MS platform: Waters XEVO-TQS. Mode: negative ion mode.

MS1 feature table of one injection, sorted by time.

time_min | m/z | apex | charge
5.07 | 146.795 | 4.4e6 | -
5.07 | 298.906 | 3.4e6 | -
5.07 | 298.778 | 3.1e6 | -
5.07 | 146.859 | 2.7e6 | -
5.07 | 147.051 | 2.5e6 | -
5.07 | 127.717 | 2.2e6 | -
5.07 | 339.493 | 2.1e6 | -
5.07 | 178.486 | 2.1e6 | -
5.07 | 150.509 | 2.1e6 | -
5.11 | 203.390 | 9.6e6 | -
5.11 | 255.310 | 8.9e6 | -
5.11 | 178.742 | 5.2e6 | -
5.11 | 200.637 | 4.7e6 | -
5.11 | 205.247 | 4.7e6 | -
5.11 | 450.622 | 3.0e6 | -
5.11 | 478.211 | 2.7e6 | -
5.11 | 450.750 | 2.0e6 | -
5.16 | 283.158 | 1.0e7 | -
5.16 | 254.926 | 9.5e6 | -
5.16 | 123.811 | 8.9e6 | -
5.16 | 124.067 | 8.7e6 | -
5.16 | 283.030 | 8.7e6 | -
5.16 | 282.710 | 7.1e6 | -
5.16 | 125.604 | 7.1e6 | -
5.16 | 123.555 | 6.6e6 | -
5.16 | 200.829 | 5.1e6 | -
5.16 | 282.646 | 4.5e6 | -
5.16 | 299.162 | 3.6e6 | -
5.16 | 450.558 | 2.9e6 | -
5.16 | 449.917 | 2.8e6 | -
5.16 | 298.970 | 2.6e6 | -
5.16 | 478.275 | 2.5e6 | -
5.16 | 127.909 | 2.5e6 | -
5.16 | 283.990 | 2.5e6 | -
5.16 | 255.758 | 2.3e6 | -
5.16 | 256.462 | 2.1e6 | -
5.16 | 283.862 | 1.7e6 | -
5.20 | 116.640 | 1.2e7 | -
5.20 | 293.017 | 4.5e6 | -
5.20 | 125.476 | 4.3e6 | -
5.20 | 179.254 | 4.2e6 | -
5.20 | 294.553 | 3.9e6 | -
5.20 | 146.731 | 3.4e6 | -
5.20 | 450.814 | 2.2e6 | -
5.25 | 178.678 | 4.2e6 | -
5.25 | 150.701 | 3.0e6 | -
5.25 | 256.206 | 2.1e6 | -
5.25 | 127.524 | 1.7e6 | -
5.29 | 217.219 | 1.1e7 | -
5.29 | 123.619 | 7.7e6 | -
5.29 | 123.683 | 6.4e6 | -
5.29 | 255.566 | 5.7e6 | -
5.29 | 178.614 | 4.2e6 | -
5.29 | 201.278 | 3.7e6 | -
5.29 | 208.192 | 3.0e6 | -
5.29 | 296.474 | 2.1e6 | -
5.29 | 477.891 | 2.1e6 | -
5.33 | 124.131 | 6.5e6 | -
5.33 | 179.062 | 5.9e6 | -
5.33 | 201.086 | 4.6e6 | -
5.33 | 200.701 | 3.9e6 | -
5.33 | 216.322 | 3.7e6 | -
5.33 | 295.129 | 3.2e6 | -
5.33 | 292.249 | 2.1e6 | -
5.33 | 294.169 | 1.8e6 | -
5.38 | 254.990 | 9.7e6 | -
5.38 | 164.978 | 9.6e6 | -
5.38 | 203.326 | 9.4e6 | -
5.38 | 123.747 | 7.8e6 | -
5.38 | 165.042 | 6.9e6 | -
5.38 | 255.438 | 6.7e6 | -
5.38 | 165.106 | 6.4e6 | -
5.38 | 165.234 | 5.9e6 | -
5.38 | 125.540 | 5.9e6 | -
5.38 | 165.170 | 5.4e6 | -
5.38 | 200.894 | 4.8e6 | -
5.38 | 164.914 | 4.3e6 | -
5.38 | 164.722 | 4.2e6 | -
5.38 | 164.658 | 3.7e6 | -
5.38 | 120.994 | 3.1e6 | -
5.38 | 256.270 | 2.6e6 | -
5.38 | 478.595 | 2.1e6 | -
5.38 | 150.573 | 2.1e6 | -
5.38 | 255.822 | 2.0e6 | -
5.38 | 477.955 | 1.9e6 | -
5.38 | 296.410 | 1.6e6 | -
5.42 | 283.414 | 8.1e6 | -
5.42 | 200.765 | 4.0e6 | -
5.42 | 223.749 | 3.5e6 | -
5.42 | 223.941 | 2.9e6 | -
5.42 | 223.429 | 2.7e6 | -
5.42 | 284.246 | 2.6e6 | -
5.42 | 283.926 | 2.4e6 | -
5.42 | 478.531 | 1.7e6 | -
5.42 | 204.863 | 1.6e6 | -
5.46 | 283.478 | 8.3e6 | -
5.46 | 125.924 | 6.7e6 | -
5.46 | 126.116 | 6.2e6 | -
5.46 | 207.872 | 5.7e6 | -
5.46 | 217.347 | 5.3e6 | -
5.46 | 200.573 | 4.3e6 | -
5.46 | 179.382 | 3.0e6 | -
5.46 | 224.005 | 2.6e6 | -
5.46 | 314.526 | 2.6e6 | -
5.46 | 450.686 | 2.3e6 | -
5.46 | 477.763 | 2.3e6 | -
5.46 | 256.398 | 2.3e6 | -
5.46 | 179.447 | 2.1e6 | -
5.51 | 216.899 | 1.4e7 | -
5.51 | 216.578 | 1.1e7 | -
5.51 | 205.311 | 7.8e6 | -
5.51 | 217.283 | 6.8e6 | -
5.51 | 201.022 | 5.0e6 | -
5.51 | 150.957 | 3.7e6 | -
5.51 | 449.981 | 3.4e6 | -
5.51 | 478.083 | 3.0e6 | -
5.51 | 449.725 | 2.9e6 | -
5.51 | 61.515 | 2.6e6 | -
5.51 | 292.184 | 2.0e6 | -
5.51 | 297.370 | 2.0e6 | -
5.51 | 296.346 | 1.9e6 | -
5.51 | 128.101 | 1.9e6 | -
5.51 | 225.797 | 1.9e6 | -
5.51 | 255.950 | 1.7e6 | -
5.51 | 115.872 | 1.7e6 | -
5.51 | 225.861 | 1.1e6 | -
5.55 | 216.963 | 1.4e7 | -
5.55 | 282.966 | 1.1e7 | -
5.55 | 216.514 | 9.9e6 | -
5.55 | 116.576 | 9.1e6 | -
5.55 | 283.542 | 7.1e6 | -
5.55 | 125.988 | 6.2e6 | -
5.55 | 200.958 | 5.2e6 | -
5.55 | 201.214 | 4.9e6 | -
5.55 | 301.467 | 2.9e6 | -
5.55 | 314.910 | 2.5e6 | -
5.55 | 314.782 | 2.3e6 | -
5.55 | 151.277 | 2.2e6 | -
5.55 | 282.582 | 2.1e6 | -
5.55 | 478.339 | 2.1e6 | -
5.55 | 203.006 | 1.8e6 | -
5.55 | 314.270 | 1.8e6 | -
5.60 | 216.835 | 1.4e7 | -
5.60 | 216.707 | 1.3e7 | -
5.60 | 255.054 | 1.0e7 | -
5.60 | 255.182 | 9.6e6 | -
5.60 | 210.753 | 8.5e6 | -
5.60 | 211.009 | 8.5e6 | -
5.60 | 211.201 | 8.5e6 | -
5.60 | 211.073 | 8.3e6 | -
5.60 | 216.450 | 8.1e6 | -
5.60 | 212.481 | 7.1e6 | -
5.60 | 210.881 | 7.1e6 | -
5.60 | 211.265 | 6.9e6 | -
5.60 | 211.137 | 6.8e6 | -
5.60 | 210.945 | 6.8e6 | -
5.60 | 216.386 | 4.7e6 | -
5.60 | 210.433 | 4.3e6 | -
5.60 | 62.091 | 4.1e6 | -
5.60 | 210.561 | 4.1e6 | -
5.60 | 210.625 | 3.9e6 | -
5.60 | 284.310 | 3.0e6 | -
5.60 | 61.579 | 3.0e6 | -
5.60 | 200.445 | 2.5e6 | -
5.60 | 255.886 | 2.4e6 | -
5.60 | 212.225 | 2.4e6 | -
5.60 | 218.051 | 2.0e6 | -
5.60 | 127.588 | 1.8e6 | -
5.60 | 94.680 | 1.5e6 | -
5.64 | 217.027 | 1.3e7 | -
5.64 | 303.323 | 5.9e6 | -
5.64 | 210.689 | 5.6e6 | -
5.64 | 210.817 | 4.9e6 | -
5.64 | 201.342 | 3.4e6 | -
5.64 | 127.781 | 2.6e6 | -
5.68 | 217.155 | 1.1e7 | -
5.68 | 206.271 | 5.0e6 | -
5.68 | 151.085 | 3.2e6 | -
5.68 | 284.118 | 2.6e6 | -
5.68 | 120.866 | 2.3e6 | -
5.68 | 301.275 | 2.2e6 | -
5.68 | 217.795 | 1.9e6 | -
5.68 | 118.945 | 1.7e6 | -
5.73 | 255.118 | 1.0e7 | -
5.73 | 208.128 | 3.4e6 | -
5.73 | 284.182 | 3.1e6 | -
5.73 | 203.198 | 2.7e6 | -
5.73 | 204.351 | 1.8e6 | -
5.73 | 256.462 | 1.6e6 | -
5.73 | 302.043 | 1.5e6 | -
5.77 | 255.374 | 7.9e6 | -
5.77 | 450.173 | 3.5e6 | -
5.77 | 151.149 | 3.0e6 | -
5.77 | 62.283 | 2.1e6 | -
5.77 | 174.965 | 2.1e6 | -
5.77 | 120.930 | 1.5e6 | -
5.82 | 292.312 | 3.7e6 | -
5.82 | 301.915 | 2.9e6 | -
5.82 | 284.374 | 2.5e6 | -
5.82 | 303.131 | 2.0e6 | -
5.82 | 255.822 | 1.8e6 | -
5.82 | 207.296 | 1.7e6 | -
5.82 | 116.000 | 1.6e6 | -
5.86 | 283.286 | 9.1e6 | -
5.86 | 295.001 | 3.7e6 | -
5.86 | 303.259 | 3.6e6 | -
5.86 | 150.893 | 3.3e6 | -
5.86 | 223.813 | 3.0e6 | -
5.86 | 283.862 | 2.9e6 | -
5.86 | 283.798 | 2.6e6 | -
5.86 | 314.654 | 2.6e6 | -
5.86 | 117.345 | 2.0e6 | -
5.90 | 283.222 | 1.1e7 | -
5.90 | 125.732 | 5.9e6 | -
5.90 | 477.955 | 2.0e6 | -
5.90 | 256.142 | 1.9e6 | -
5.95 | 301.403 | 2.3e6 | -
5.95 | 256.014 | 2.0e6 | -
5.95 | 172.660 | 1.8e6 | -
5.95 | 299.034 | 1.6e6 | -
5.99 | 283.350 | 9.7e6 | -
5.99 | 255.502 | 6.1e6 | -
5.99 | 283.670 | 3.1e6 | -
5.99 | 450.430 | 3.0e6 | -
5.99 | 296.346 | 2.1e6 | -
5.99 | 284.502 | 2.0e6 | -
6.04 | 164.850 | 3.6e6 | -
6.04 | 58.442 | 3.4e6 | -
6.04 | 449.853 | 3.1e6 | -
6.04 | 147.115 | 2.6e6 | -
6.04 | 297.306 | 2.4e6 | -
6.04 | 173.044 | 1.6e6 | -
6.08 | 283.094 | 9.9e6 | -
6.08 | 294.809 | 4.4e6 | -
6.08 | 294.681 | 4.1e6 | -
6.08 | 62.219 | 2.8e6 | -
6.08 | 478.467 | 2.7e6 | -
6.08 | 292.184 | 2.7e6 | -
6.08 | 325.537 | 2.6e6 | -
6.08 | 146.795 | 2.2e6 | -
6.08 | 146.987 | 2.0e6 | -
6.08 | 127.845 | 1.8e6 | -
6.08 | 297.178 | 1.8e6 | -
6.08 | 301.147 | 1.4e6 | -
6.12 | 62.155 | 4.6e6 | -
6.12 | 61.707 | 3.9e6 | -
6.12 | 61.899 | 3.8e6 | -
6.12 | 477.891 | 3.0e6 | -
6.12 | 146.731 | 2.5e6 | -
6.12 | 221.764 | 1.7e6 | -
6.17 | 116.833 | 1.1e7 | -
6.17 | 283.606 | 5.4e6 | -
6.17 | 450.494 | 3.6e6 | -
6.17 | 292.569 | 3.2e6 | -
6.17 | 62.283 | 2.5e6 | -
6.17 | 478.403 | 2.4e6 | -
6.17 | 284.438 | 1.9e6 | -
6.17 | 119.073 | 1.4e6 | -
6.21 | 450.045 | 3.9e6 | -
6.21 | 297.114 | 3.6e6 | -
6.21 | 450.109 | 3.2e6 | -
6.21 | 296.282 | 2.4e6 | -
6.21 | 449.661 | 1.8e6 | -
6.21 | 95.192 | 1.5e6 | -
6.26 | 206.079 | 1.3e7 | -
6.26 | 296.858 | 5.0e6 | -
6.26 | 207.744 | 4.9e6 | -
6.26 | 292.633 | 4.7e6 | -
6.26 | 296.474 | 4.3e6 | -
6.26 | 292.697 | 4.3e6 | -
6.26 | 207.680 | 4.0e6 | -
6.26 | 294.873 | 4.0e6 | -
6.26 | 292.889 | 3.8e6 | -
6.26 | 295.065 | 3.1e6 | -
6.26 | 255.694 | 3.0e6 | -
6.26 | 255.630 | 2.5e6 | -
6.26 | 164.529 | 2.1e6 | -
6.26 | 174.709 | 1.7e6 | -
6.26 | 119.137 | 1.6e6 | -
6.30 | 205.567 | 1.3e7 | -
6.30 | 206.143 | 1.2e7 | -
6.30 | 116.704 | 1.1e7 | -
6.30 | 204.223 | 6.6e6 | -
6.30 | 124.195 | 5.4e6 | -
6.30 | 207.936 | 5.1e6 | -
6.30 | 303.836 | 4.5e6 | -
6.30 | 204.287 | 4.2e6 | -
6.30 | 303.708 | 4.0e6 | -
6.30 | 208.064 | 3.5e6 | -
6.30 | 292.761 | 3.4e6 | -
6.30 | 61.771 | 3.3e6 | -
6.30 | 256.398 | 1.7e6 | -
6.34 | 116.961 | 1.3e7 | -
6.34 | 117.025 | 1.3e7 | -
6.34 | 116.897 | 1.3e7 | -
6.34 | 203.454 | 1.2e7 | -
6.34 | 117.153 | 1.1e7 | -
6.34 | 116.512 | 8.4e6 | -
6.34 | 206.207 | 6.4e6 | -
6.34 | 450.302 | 4.1e6 | -
6.34 | 207.616 | 3.6e6 | -
6.34 | 292.249 | 2.6e6 | -
6.34 | 173.172 | 2.2e6 | -
6.34 | 305.180 | 1.9e6 | -
6.34 | 172.724 | 1.4e6 | -
6.39 | 205.439 | 1.1e7 | -
6.39 | 116.769 | 1.1e7 | -
6.39 | 205.375 | 9.8e6 | -
6.39 | 114.336 | 5.0e6 | -
6.39 | 294.425 | 4.8e6 | -
6.39 | 294.361 | 4.3e6 | -
6.39 | 294.489 | 4.3e6 | -
6.39 | 296.794 | 4.2e6 | -
6.39 | 294.297 | 4.0e6 | -
6.39 | 62.027 | 3.9e6 | -
6.39 | 450.237 | 3.6e6 | -
6.39 | 294.169 | 2.9e6 | -
6.39 | 478.147 | 2.8e6 | -
6.39 | 295.129 | 2.7e6 | -
6.39 | 207.488 | 2.4e6 | -
6.39 | 172.852 | 1.4e6 | -
6.43 | 205.631 | 1.4e7 | -
6.43 | 205.503 | 1.3e7 | -
6.43 | 204.159 | 9.4e6 | -
6.43 | 203.262 | 4.6e6 | -
6.43 | 61.963 | 4.0e6 | -
6.43 | 292.953 | 3.9e6 | -
6.43 | 207.808 | 3.8e6 | -
6.43 | 207.552 | 3.6e6 | -
6.43 | 292.377 | 3.4e6 | -
6.43 | 293.081 | 2.5e6 | -
6.43 | 206.911 | 1.8e6 | -
6.47 | 294.617 | 4.9e6 | -
6.47 | 292.825 | 4.7e6 | -
6.47 | 61.835 | 4.0e6 | -
6.47 | 127.973 | 2.6e6 | -
6.52 | 214.658 | 1.3e7 | -
6.52 | 214.466 | 9.3e6 | -
6.52 | 123.939 | 7.7e6 | -
6.52 | 312.350 | 5.9e6 | -
6.52 | 312.862 | 5.9e6 | -
6.52 | 312.478 | 5.3e6 | -
6.52 | 314.270 | 4.9e6 | -
6.52 | 303.644 | 4.5e6 | -
6.52 | 312.542 | 4.5e6 | -
6.52 | 314.590 | 4.5e6 | -
6.52 | 313.054 | 3.9e6 | -
6.52 | 314.206 | 3.8e6 | -
6.52 | 338.661 | 3.6e6 | -
6.52 | 125.412 | 3.6e6 | -
6.52 | 305.756 | 3.6e6 | -
6.52 | 94.744 | 3.4e6 | -
6.52 | 116.320 | 3.2e6 | -
6.52 | 301.275 | 3.2e6 | -
6.52 | 311.518 | 3.0e6 | -
6.56 | 310.877 | 9.5e6 | -
6.56 | 325.217 | 8.8e6 | -
6.56 | 325.345 | 8.6e6 | -
6.56 | 311.005 | 8.5e6 | -
6.56 | 310.621 | 8.0e6 | -
6.56 | 124.003 | 7.7e6 | -
6.56 | 311.262 | 7.6e6 | -
6.56 | 254.030 | 6.7e6 | -
6.56 | 268.882 | 6.7e6 | -
6.56 | 231.175 | 6.5e6 | -
6.56 | 123.491 | 6.1e6 | -
6.56 | 303.900 | 5.8e6 | -
6.56 | 339.173 | 5.8e6 | -
6.56 | 253.902 | 5.7e6 | -
6.56 | 303.387 | 5.3e6 | -
6.56 | 303.772 | 5.2e6 | -
6.56 | 301.531 | 5.0e6 | -
6.56 | 225.477 | 4.8e6 | -
6.56 | 268.370 | 4.6e6 | -
6.56 | 116.064 | 4.4e6 | -
6.56 | 123.363 | 4.1e6 | -
6.56 | 225.733 | 4.1e6 | -
6.56 | 213.185 | 4.1e6 | -
6.56 | 303.195 | 3.9e6 | -
6.56 | 254.286 | 3.9e6 | -
6.56 | 304.028 | 3.9e6 | -
6.56 | 296.602 | 3.8e6 | -
6.56 | 325.601 | 3.7e6 | -
6.56 | 314.718 | 3.7e6 | -
6.56 | 301.787 | 3.6e6 | -
6.56 | 326.049 | 3.5e6 | -
6.56 | 339.493 | 3.3e6 | -
6.56 | 305.628 | 3.1e6 | -
6.56 | 297.242 | 3.0e6 | -
6.56 | 313.118 | 2.9e6 | -
6.56 | 314.142 | 2.8e6 | -
6.56 | 301.851 | 2.8e6 | -
6.56 | 301.915 | 2.8e6 | -
6.56 | 214.210 | 2.6e6 | -
6.56 | 293.145 | 2.6e6 | -
6.61 | 70.543 | 1.4e7 | -
6.61 | 71.311 | 1.2e7 | -
6.61 | 324.961 | 1.0e7 | -
6.61 | 310.749 | 9.9e6 | -
6.61 | 324.897 | 8.9e6 | -
